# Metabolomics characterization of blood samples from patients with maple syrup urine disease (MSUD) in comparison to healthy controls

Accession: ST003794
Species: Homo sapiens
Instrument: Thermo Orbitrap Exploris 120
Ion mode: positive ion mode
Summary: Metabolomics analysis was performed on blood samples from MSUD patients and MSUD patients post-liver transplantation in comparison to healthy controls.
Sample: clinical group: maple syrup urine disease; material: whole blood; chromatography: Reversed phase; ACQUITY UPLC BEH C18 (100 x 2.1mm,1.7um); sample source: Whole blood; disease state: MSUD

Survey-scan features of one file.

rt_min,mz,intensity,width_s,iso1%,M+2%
1.09,362.100,3.4e5,2,-,-
1.09,307.038,3.0e5,7,-,-
1.09,307.024,2.6e5,5,-,-
1.09,307.134,2.4e5,3,-,-
1.09,361.222,1.7e5,8,-,-
1.09,183.078,1.6e5,3,-,-
1.09,938.209,1.3e5,2,140,-
1.09,298.564,1.3e5,3,-,-
1.09,625.640,1.1e5,3,-,-
1.10,332.043,2.3e5,4,-,-
1.10,921.737,2.1e5,2,-,-
1.10,113.964,1.8e5,9,-,-
1.10,328.054,1.8e5,2,-,-
1.10,636.145,1.6e5,5,-,-
1.10,306.934,1.4e5,2,-,-
1.10,243.064,1.4e5,1,-,-
1.10,307.154,1.3e5,2,-,-
1.10,479.584,1.2e6,11,48,-
1.10,311.544,7.3e5,4,32,-
1.10,319.062,4.8e5,6,-,-
1.10,251.070,2.5e5,4,-,-
1.10,131.904,2.0e5,10,-,-
1.10,171.993,2.0e5,3,-,-
1.10,670.080,1.9e5,2,-,-
1.10,200.128,1.6e5,4,-,-
1.10,961.207,1.1e5,3,-,-
1.11,182.985,3.7e5,37,-,-
1.11,102.034,2.1e5,4,-,-
1.11,83.038,1.4e5,2,-,-
1.11,635.142,6.0e5,15,-,-
1.11,307.118,3.3e5,4,-,-
1.11,226.084,2.1e5,4,-,-
1.11,83.536,1.5e5,7,-,-
1.11,169.097,1.3e5,4,-,-
1.11,195.993,1.1e5,6,-,-
1.11,334.043,8.9e5,9,-,-
1.11,318.068,5.4e5,14,-,-
1.11,269.161,3.7e5,5,-,-
1.11,221.092,3.1e5,4,-,-
1.11,669.080,3.0e5,3,-,-
